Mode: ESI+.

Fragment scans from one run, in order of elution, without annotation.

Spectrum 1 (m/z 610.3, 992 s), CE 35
195.1: 173
236.3: 75
365.2: 91
366.1: 130
368.3: 71
369.3: 73
397.2: 715
398.2: 891
436.2: 121
437.2: 100
448.2: 781
449.2: 1000
577.3: 111
578.3: 326

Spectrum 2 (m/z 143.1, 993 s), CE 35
71.3: 19
97.1: 45
101.2: 21
102.2: 112
107.3: 21
115.3: 31
122.5: 105
125.1: 1000
131.3: 48
134.0: 13

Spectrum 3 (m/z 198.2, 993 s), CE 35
69.3: 458
72.4: 231
81.3: 478
83.3: 1000
93.3: 484
95.3: 459
97.3: 737
100.2: 301
107.2: 725
111.4: 261
114.2: 505
121.3: 446
128.3: 414
180.2: 516

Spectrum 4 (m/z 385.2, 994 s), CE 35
137.3: 34
145.2: 121
183.3: 63
205.2: 167
223.2: 1000
241.3: 55
259.0: 38
265.2: 55
289.2: 189
307.1: 50
331.1: 76
349.1: 288
360.2: 41
367.1: 320

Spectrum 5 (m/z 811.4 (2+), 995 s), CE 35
666.0: 179
679.8: 322
680.5: 482
722.7: 193
728.0: 89
736.3: 708
737.0: 1000
788.1: 236
793.6: 111
1065.5: 98
1164.5: 193
1165.5: 177
1221.5: 80
1222.5: 71

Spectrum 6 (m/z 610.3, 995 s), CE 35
195.1: 159
236.2: 78
365.2: 76
366.2: 128
368.1: 60
369.3: 80
397.2: 536
398.2: 1000
436.2: 76
437.3: 131
448.2: 629
449.2: 882
577.4: 69
578.3: 302

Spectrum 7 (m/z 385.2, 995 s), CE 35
137.3: 32
145.3: 70
183.2: 75
205.2: 128
223.2: 1000
241.1: 42
289.2: 101
307.2: 74
331.1: 91
349.2: 352
367.2: 335
370.0: 36
372.8: 26
376.6: 49

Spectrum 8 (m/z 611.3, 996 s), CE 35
195.2: 118
196.3: 97
366.3: 147
367.2: 101
368.1: 94
397.3: 487
398.3: 662
399.2: 906
437.2: 98
438.2: 134
448.2: 205
449.2: 769
450.2: 1000
579.3: 391

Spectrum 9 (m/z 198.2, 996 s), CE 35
69.3: 526
72.3: 306
81.4: 583
83.2: 1000
93.3: 475
95.3: 673
97.2: 917
100.2: 362
107.3: 563
111.3: 483
114.3: 368
121.3: 724
128.3: 384
180.2: 437

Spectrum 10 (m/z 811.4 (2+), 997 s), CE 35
666.1: 108
680.3: 653
723.0: 167
736.5: 339
737.1: 1000
788.3: 152
789.0: 79
793.1: 57
793.9: 78
1066.4: 81
1164.5: 89
1165.5: 160
1166.5: 75
1222.5: 75

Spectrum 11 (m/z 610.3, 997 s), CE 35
195.1: 200
236.2: 107
365.2: 130
366.3: 140
368.2: 103
369.3: 97
397.2: 931
398.3: 994
436.1: 145
437.1: 135
448.2: 1000
449.3: 989
577.2: 138
578.2: 352

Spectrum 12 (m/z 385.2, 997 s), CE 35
137.2: 30
145.2: 76
183.2: 58
187.1: 36
205.2: 90
223.1: 1000
289.2: 102
307.2: 75
331.2: 32
348.6: 57
349.2: 244
367.1: 300
370.4: 29
376.1: 40

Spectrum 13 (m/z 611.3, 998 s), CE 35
195.1: 134
196.1: 83
366.2: 111
367.2: 98
370.3: 84
397.2: 310
398.2: 851
399.2: 767
437.2: 82
438.1: 148
448.2: 165
449.2: 621
450.2: 1000
579.3: 419

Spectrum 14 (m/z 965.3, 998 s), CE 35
816.4: 1000
833.3: 882

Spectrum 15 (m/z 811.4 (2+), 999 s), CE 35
666.5: 136
680.2: 531
680.9: 207
722.7: 169
727.8: 60
736.8: 1000
737.4: 280
788.5: 248
794.0: 88
1066.5: 86
1164.5: 111
1165.4: 180
1166.6: 55
1222.5: 79

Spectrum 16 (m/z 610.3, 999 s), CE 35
195.1: 154
196.3: 80
236.2: 61
365.2: 50
366.2: 112
368.2: 44
369.1: 81
397.2: 467
398.3: 798
436.3: 50
437.3: 117
448.2: 454
449.2: 1000
578.2: 332

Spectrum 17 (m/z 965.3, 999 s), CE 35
488.3: 830
727.3: 907
738.1: 200
833.2: 539
891.5: 1000

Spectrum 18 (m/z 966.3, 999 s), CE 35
391.0: 71
463.7: 177
550.7: 103
591.4: 79
768.3: 111
841.3: 89
852.5: 140
935.0: 593
940.7: 278
941.6: 37
946.1: 1000
950.5: 577
953.4: 335
956.0: 54

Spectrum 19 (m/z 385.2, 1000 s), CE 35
183.2: 101
205.0: 153
217.8: 115
223.1: 1000
310.3: 101
319.5: 82
331.0: 76
339.1: 116
349.1: 376
367.1: 401
368.0: 129
370.0: 112
375.9: 204
376.9: 79

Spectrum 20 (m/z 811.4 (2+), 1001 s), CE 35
666.2: 147
680.2: 580
680.9: 127
722.8: 154
723.4: 69
736.4: 400
737.0: 1000
788.3: 213
793.3: 72
1066.5: 74
1164.5: 141
1165.6: 226
1221.5: 64
1222.6: 67

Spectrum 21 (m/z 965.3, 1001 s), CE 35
347.2: 228
711.2: 141
944.4: 1000

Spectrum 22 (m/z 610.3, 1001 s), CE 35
195.2: 159
196.2: 69
236.1: 67
365.2: 65
366.3: 125
368.3: 83
369.3: 85
397.2: 538
398.2: 1000
436.2: 91
437.1: 107
448.3: 583
449.2: 849
578.2: 379

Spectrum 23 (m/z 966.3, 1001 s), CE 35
528.3: 127
577.7: 171
587.2: 136
850.2: 236
851.1: 202
852.6: 287
916.3: 657
939.3: 597
940.5: 741
947.0: 232
948.4: 390
950.4: 783
953.1: 1000
954.0: 387

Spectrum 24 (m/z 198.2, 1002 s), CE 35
69.3: 420
79.3: 311
81.3: 630
83.3: 867
86.2: 246
93.3: 284
95.3: 521
97.2: 1000
100.2: 309
107.2: 540
111.3: 385
121.3: 535
128.2: 262
180.2: 551

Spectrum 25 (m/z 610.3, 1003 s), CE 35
195.1: 144
196.1: 64
236.2: 99
365.1: 86
366.3: 127
368.2: 85
369.3: 89
397.2: 581
398.2: 1000
436.1: 96
437.1: 152
448.2: 647
449.3: 973
578.2: 327

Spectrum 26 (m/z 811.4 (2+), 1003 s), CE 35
666.2: 144
680.2: 525
680.9: 152
722.8: 128
728.2: 86
736.7: 1000
737.5: 233
788.5: 191
793.6: 90
1066.4: 72
1164.5: 94
1165.5: 175
1166.7: 60
1222.5: 84

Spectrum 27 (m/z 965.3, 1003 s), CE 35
311.2: 110
753.0: 417
833.2: 273
903.8: 327
946.9: 1000

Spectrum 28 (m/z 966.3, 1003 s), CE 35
554.8: 167
852.9: 432
922.6: 136
927.2: 163
930.8: 1000
931.6: 750
941.2: 624
943.3: 132
944.6: 832
947.7: 85
948.5: 211
949.6: 547
953.7: 406

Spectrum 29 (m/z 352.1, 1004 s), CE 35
118.3: 28
303.3: 200
306.4: 14
312.7: 183
313.7: 15
316.0: 18
318.4: 124
319.0: 32
327.0: 22
331.8: 17
333.8: 16
336.3: 1000
337.0: 112
342.4: 101

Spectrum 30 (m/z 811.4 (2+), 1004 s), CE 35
666.3: 129
680.2: 561
681.0: 165
722.9: 194
728.1: 80
736.8: 1000
737.5: 361
788.3: 156
789.2: 82
793.7: 99
1164.5: 134
1165.5: 178
1166.5: 67
1222.6: 81

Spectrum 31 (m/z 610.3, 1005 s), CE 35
195.2: 147
196.2: 88
236.1: 52
365.1: 52
366.3: 143
368.3: 59
369.2: 67
397.2: 474
398.3: 1000
436.2: 61
437.2: 107
448.2: 479
449.2: 945
578.3: 403

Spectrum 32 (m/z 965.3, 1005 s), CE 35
609.5: 369
737.4: 701
750.6: 661
802.3: 1000
944.1: 708
947.3: 1000

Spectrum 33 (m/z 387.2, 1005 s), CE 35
181.0: 434
190.1: 743
202.1: 341
207.2: 1000
223.4: 296
229.3: 460
322.1: 583
343.1: 377
350.2: 391
351.6: 993
359.5: 439
369.0: 966
378.0: 848
378.8: 494

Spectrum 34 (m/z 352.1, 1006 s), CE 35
118.2: 25
220.2: 13
298.1: 11
303.4: 97
310.1: 16
312.7: 163
315.6: 25
318.6: 130
319.2: 14
334.2: 20
336.4: 1000
337.4: 17
339.8: 12
342.5: 25

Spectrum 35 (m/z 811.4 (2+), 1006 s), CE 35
666.2: 111
679.8: 116
680.5: 511
722.7: 88
736.3: 129
737.0: 1000
737.9: 65
788.5: 231
793.5: 83
1066.4: 55
1164.5: 58
1165.6: 172
1166.6: 73
1222.6: 87

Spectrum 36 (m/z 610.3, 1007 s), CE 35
195.2: 145
236.1: 85
237.2: 62
365.2: 71
366.3: 114
368.1: 59
369.2: 101
397.2: 626
398.2: 1000
436.2: 55
437.2: 141
448.2: 593
449.2: 955
578.2: 364

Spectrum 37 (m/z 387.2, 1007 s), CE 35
174.2: 448
190.2: 717
207.2: 975
223.4: 328
307.4: 266
341.2: 388
351.0: 538
351.9: 1000
355.6: 452
361.3: 231
363.7: 217
369.3: 418
377.5: 238
378.5: 435

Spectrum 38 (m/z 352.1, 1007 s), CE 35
118.2: 26
220.2: 19
232.0: 22
261.9: 12
303.4: 105
312.5: 128
315.9: 25
319.0: 34
332.0: 15
334.2: 33
336.4: 1000
337.9: 27
342.4: 74
343.2: 17

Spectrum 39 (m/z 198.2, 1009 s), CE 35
69.3: 516
79.3: 266
81.3: 549
83.3: 899
93.3: 563
95.3: 599
97.3: 1000
100.3: 274
107.4: 385
111.3: 350
114.3: 299
121.3: 598
128.2: 294
180.2: 462

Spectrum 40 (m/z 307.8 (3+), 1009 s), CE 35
282.7: 14
292.1: 32
298.6: 53
347.1: 17
397.9: 31
411.8: 1000
425.8: 109

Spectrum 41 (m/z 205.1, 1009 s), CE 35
188.1: 1000

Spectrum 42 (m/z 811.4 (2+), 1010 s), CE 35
666.2: 110
679.8: 99
680.4: 459
722.7: 132
728.1: 45
736.9: 1000
788.3: 117
788.9: 62
793.6: 82
1066.4: 59
1164.6: 86
1165.6: 143
1166.5: 49
1222.5: 63

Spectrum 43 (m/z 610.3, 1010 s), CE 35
195.1: 176
236.3: 81
365.2: 93
366.3: 124
368.1: 98
369.2: 91
397.2: 709
398.2: 1000
436.2: 105
437.2: 143
448.2: 677
449.2: 965
577.2: 72
578.2: 366

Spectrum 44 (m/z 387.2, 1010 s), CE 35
174.4: 401
296.9: 219
329.2: 373
339.2: 185
341.2: 614
351.7: 1000
355.7: 207
356.5: 192
365.4: 210
369.1: 869
370.2: 494
375.7: 304
377.7: 556
378.9: 551

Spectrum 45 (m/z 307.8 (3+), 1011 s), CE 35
282.6: 13
291.8: 10
298.7: 67
347.1: 28
389.5: 11
397.7: 34
403.0: 10
411.8: 1000
417.2: 12
425.9: 93

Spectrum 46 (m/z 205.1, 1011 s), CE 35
188.1: 1000

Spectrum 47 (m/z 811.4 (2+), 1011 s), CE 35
666.2: 179
680.3: 645
722.9: 172
728.1: 66
736.7: 1000
737.5: 266
788.3: 169
789.0: 52
793.6: 81
1065.4: 67
1066.4: 77
1164.5: 95
1165.6: 172
1222.5: 84

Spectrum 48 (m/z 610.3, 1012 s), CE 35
195.1: 177
236.2: 87
365.2: 102
366.3: 103
368.2: 91
369.3: 80
397.2: 874
398.2: 830
436.1: 159
437.2: 103
448.2: 1000
449.2: 845
577.2: 159
578.3: 275

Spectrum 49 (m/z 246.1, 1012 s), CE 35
170.1: 277
171.2: 323
173.4: 107
189.1: 169
190.1: 153
200.2: 257
204.1: 1000
210.2: 112
216.9: 157
218.2: 353
228.1: 973
229.1: 325
236.2: 127
237.2: 369

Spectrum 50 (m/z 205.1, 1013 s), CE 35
188.1: 1000

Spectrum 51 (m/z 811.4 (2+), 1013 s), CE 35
666.4: 124
680.2: 541
681.0: 143
722.7: 134
736.7: 1000
737.4: 254
788.2: 154
788.9: 78
1065.4: 56
1066.4: 67
1164.5: 114
1165.5: 181
1221.6: 57
1222.6: 79

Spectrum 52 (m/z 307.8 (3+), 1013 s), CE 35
292.5: 21
298.7: 66
347.2: 14
380.8: 11
397.8: 49
411.9: 1000
425.6: 72
426.3: 26

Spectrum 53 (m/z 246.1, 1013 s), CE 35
170.0: 57
171.1: 279
176.0: 113
177.1: 131
180.2: 101
187.4: 56
200.2: 201
202.7: 94
204.0: 559
205.1: 224
218.1: 249
224.2: 63
228.0: 1000
237.2: 108

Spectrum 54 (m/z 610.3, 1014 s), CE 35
195.2: 157
236.2: 93
365.2: 90
366.2: 145
368.2: 68
369.1: 110
397.2: 667
398.2: 1000
436.1: 110
437.1: 131
448.2: 704
449.1: 914
577.3: 68
578.3: 388

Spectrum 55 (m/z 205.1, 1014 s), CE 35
188.1: 1000

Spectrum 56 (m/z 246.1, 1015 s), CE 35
142.9: 262
170.2: 281
171.1: 531
173.9: 159
188.3: 122
191.1: 210
200.3: 227
204.0: 811
205.1: 164
216.3: 163
218.1: 208
228.1: 1000
229.1: 162
237.7: 131

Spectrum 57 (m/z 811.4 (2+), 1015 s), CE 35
666.4: 142
680.4: 631
681.3: 35
722.9: 149
736.4: 218
737.1: 1000
788.5: 231
793.5: 121
1065.5: 39
1066.5: 80
1164.5: 83
1165.5: 177
1166.6: 63
1222.6: 76

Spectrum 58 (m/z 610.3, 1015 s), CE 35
195.2: 162
236.1: 69
365.2: 67
366.3: 151
368.1: 81
369.2: 112
397.3: 557
398.2: 1000
436.1: 82
437.2: 116
448.2: 598
449.2: 979
577.2: 64
578.2: 357

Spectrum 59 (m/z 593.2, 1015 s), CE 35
188.1: 432
205.1: 1000
347.4: 21
354.2: 12
381.3: 43
395.2: 29
453.6: 16
513.2: 24
547.2: 23
548.8: 17
556.3: 22
557.1: 23
562.3: 18
563.7: 15

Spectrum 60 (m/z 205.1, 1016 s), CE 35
188.1: 1000

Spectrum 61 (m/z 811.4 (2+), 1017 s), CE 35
666.2: 138
679.8: 137
680.5: 521
722.8: 130
736.3: 141
737.0: 1000
788.3: 182
789.0: 66
793.5: 87
1066.5: 78
1164.5: 77
1165.5: 164
1166.5: 61
1222.6: 87

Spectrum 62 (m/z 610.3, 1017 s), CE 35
195.1: 172
236.1: 69
365.2: 100
366.2: 128
368.4: 68
369.3: 93
397.2: 605
398.3: 1000
436.1: 119
437.2: 118
448.2: 645
449.3: 921
577.3: 68
578.2: 329

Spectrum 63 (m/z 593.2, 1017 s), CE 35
188.2: 565
204.2: 21
205.1: 1000
343.1: 17
344.2: 15
381.5: 57
395.4: 15
444.6: 16
535.4: 20
548.5: 35
553.1: 16
557.1: 31
575.2: 33
576.3: 17

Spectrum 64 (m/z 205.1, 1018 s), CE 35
188.1: 1000

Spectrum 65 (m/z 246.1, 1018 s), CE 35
143.3: 133
156.2: 57
170.2: 193
171.2: 173
176.8: 48
200.1: 121
204.1: 647
205.2: 49
209.2: 53
218.2: 118
224.2: 112
228.1: 1000
229.2: 67
237.6: 182

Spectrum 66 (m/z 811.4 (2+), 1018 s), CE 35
666.2: 127
680.2: 580
681.0: 141
722.7: 149
736.5: 350
737.1: 1000
788.5: 238
793.7: 137
1065.5: 56
1066.5: 72
1164.5: 76
1165.5: 143
1166.5: 56
1222.6: 62

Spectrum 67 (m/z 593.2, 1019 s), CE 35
188.2: 539
205.2: 1000
327.9: 14
350.6: 11
381.4: 29
391.1: 17
395.3: 25
494.2: 10
547.4: 18
548.6: 33
553.2: 36
561.5: 13
563.4: 18
575.4: 30

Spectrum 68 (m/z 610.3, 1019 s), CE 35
195.1: 130
196.1: 62
236.1: 73
365.2: 103
366.2: 123
369.2: 103
397.2: 581
398.2: 1000
436.3: 85
437.3: 129
448.2: 665
449.3: 945
577.2: 63
578.3: 308

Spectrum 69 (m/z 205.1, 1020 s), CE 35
188.1: 1000

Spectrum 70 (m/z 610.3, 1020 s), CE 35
195.1: 169
236.1: 59
365.2: 79
366.3: 153
369.1: 105
397.2: 425
398.2: 1000
436.0: 124
437.1: 133
448.3: 518
449.3: 993
577.6: 57
578.4: 312
593.2: 53

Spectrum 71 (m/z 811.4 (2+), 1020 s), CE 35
666.2: 145
666.9: 56
680.2: 472
681.0: 150
722.8: 175
728.1: 81
736.3: 112
736.9: 1000
788.5: 192
793.4: 68
1066.5: 74
1164.6: 113
1165.5: 143
1222.6: 86

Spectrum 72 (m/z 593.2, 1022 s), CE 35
188.1: 511
205.2: 1000
320.0: 32
334.4: 24
381.2: 53
392.6: 42
399.4: 52
426.3: 30
431.9: 26
461.1: 27
466.5: 24
532.8: 27
549.7: 32
575.4: 59

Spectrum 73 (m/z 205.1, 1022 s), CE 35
188.1: 1000

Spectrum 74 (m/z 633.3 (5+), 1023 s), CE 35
587.7: 93
594.0: 110
596.4: 114
597.6: 521
603.6: 104
607.1: 133
610.5: 106
614.4: 98
621.2: 216
623.0: 152
713.7: 130
717.9: 796
720.6: 103
746.5: 1000

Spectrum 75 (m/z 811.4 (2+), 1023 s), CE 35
666.2: 168
679.9: 211
680.6: 546
723.1: 150
728.1: 60
736.8: 1000
737.4: 292
788.5: 229
793.8: 89
1066.4: 94
1164.6: 90
1165.5: 212
1166.6: 65
1222.6: 90

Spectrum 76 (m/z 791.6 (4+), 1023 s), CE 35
713.1: 212
718.0: 246
726.5: 270
730.5: 262
741.9: 293
746.1: 485
754.0: 290
758.4: 1000
763.3: 438
778.8: 222
780.5: 220
960.6: 256
973.8: 468
995.0: 210

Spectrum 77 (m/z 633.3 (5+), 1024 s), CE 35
584.6: 113
594.0: 130
597.4: 533
610.8: 211
619.4: 130
621.0: 180
622.8: 117
713.5: 185
717.8: 727
718.6: 100
720.8: 122
742.4: 92
745.1: 158
746.4: 1000

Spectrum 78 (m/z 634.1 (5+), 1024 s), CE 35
594.1: 210
597.5: 580
599.9: 96
610.8: 185
621.2: 260
623.4: 95
713.7: 88
718.1: 932
734.4: 102
739.1: 85
742.1: 189
745.5: 181
746.6: 1000
763.5: 129

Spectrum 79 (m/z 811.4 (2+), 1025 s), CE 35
665.9: 81
666.6: 117
680.2: 449
680.9: 106
722.9: 138
736.7: 1000
737.6: 294
788.5: 217
793.3: 83
794.0: 80
1164.5: 118
1165.6: 207
1166.6: 70
1222.6: 69

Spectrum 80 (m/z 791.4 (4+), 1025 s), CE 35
614.7: 321
730.3: 416
742.1: 326
745.5: 344
746.5: 901
753.8: 428
758.5: 1000
762.9: 603
774.0: 302
776.0: 577
778.6: 579
780.4: 477
956.7: 578
973.9: 690

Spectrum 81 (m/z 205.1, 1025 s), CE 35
188.1: 1000

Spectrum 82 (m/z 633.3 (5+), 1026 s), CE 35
574.5: 154
597.4: 795
606.9: 181
607.6: 130
617.6: 138
620.9: 432
622.9: 196
713.4: 201
717.8: 1000
718.5: 165
730.5: 268
741.8: 351
746.0: 644
746.6: 921

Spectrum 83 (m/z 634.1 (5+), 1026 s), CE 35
594.1: 99
597.6: 510
599.7: 99
607.0: 89
621.2: 213
622.8: 152
717.6: 372
718.3: 623
730.8: 91
738.1: 93
741.1: 110
742.4: 135
745.9: 125
746.8: 1000

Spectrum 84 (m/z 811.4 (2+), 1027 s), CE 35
666.2: 99
680.2: 433
681.0: 103
722.9: 148
728.1: 73
736.9: 1000
788.5: 188
793.3: 34
794.0: 72
1066.4: 61
1164.5: 93
1165.5: 151
1166.7: 44
1222.5: 71

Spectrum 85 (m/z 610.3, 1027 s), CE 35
195.1: 159
196.2: 61
236.2: 82
365.3: 68
366.3: 95
368.2: 52
369.2: 75
397.2: 553
398.2: 900
436.2: 104
437.1: 114
448.2: 565
449.2: 1000
578.1: 394

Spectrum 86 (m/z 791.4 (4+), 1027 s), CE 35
726.2: 231
730.5: 330
742.1: 296
745.6: 244
746.5: 1000
754.4: 372
758.5: 563
763.0: 608
775.9: 273
778.2: 296
780.0: 260
956.6: 697
973.8: 554
988.9: 282

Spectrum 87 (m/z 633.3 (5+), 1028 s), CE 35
594.1: 145
597.4: 402
610.7: 126
620.9: 195
622.9: 101
713.5: 185
717.9: 771
730.7: 114
737.9: 93
742.1: 153
746.4: 1000
749.2: 99
763.3: 101
769.7: 102

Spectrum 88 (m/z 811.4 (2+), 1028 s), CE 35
666.3: 173
680.2: 365
680.9: 147
722.9: 103
728.0: 71
736.9: 1000
737.9: 48
788.5: 149
793.2: 43
793.9: 63
1066.5: 57
1164.5: 63
1165.5: 130
1222.6: 69

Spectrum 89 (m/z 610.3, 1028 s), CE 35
195.2: 197
236.2: 86
365.3: 97
366.3: 136
368.2: 114
369.2: 98
397.2: 813
398.3: 991
436.2: 137
437.2: 123
448.2: 764
449.2: 1000
577.3: 89
578.3: 360

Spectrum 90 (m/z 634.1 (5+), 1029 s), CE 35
574.7: 116
594.0: 79
597.3: 318
597.9: 262
607.3: 100
611.5: 78
620.9: 116
621.5: 130
623.0: 143
717.8: 512
718.5: 294
720.6: 104
746.7: 1000
749.1: 92

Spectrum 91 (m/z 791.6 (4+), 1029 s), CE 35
718.1: 569
730.6: 433
741.1: 348
745.3: 422
746.3: 1000
754.2: 581
758.3: 757
759.1: 392
763.0: 660
776.2: 582
956.9: 596
960.2: 448
968.1: 463
973.8: 666
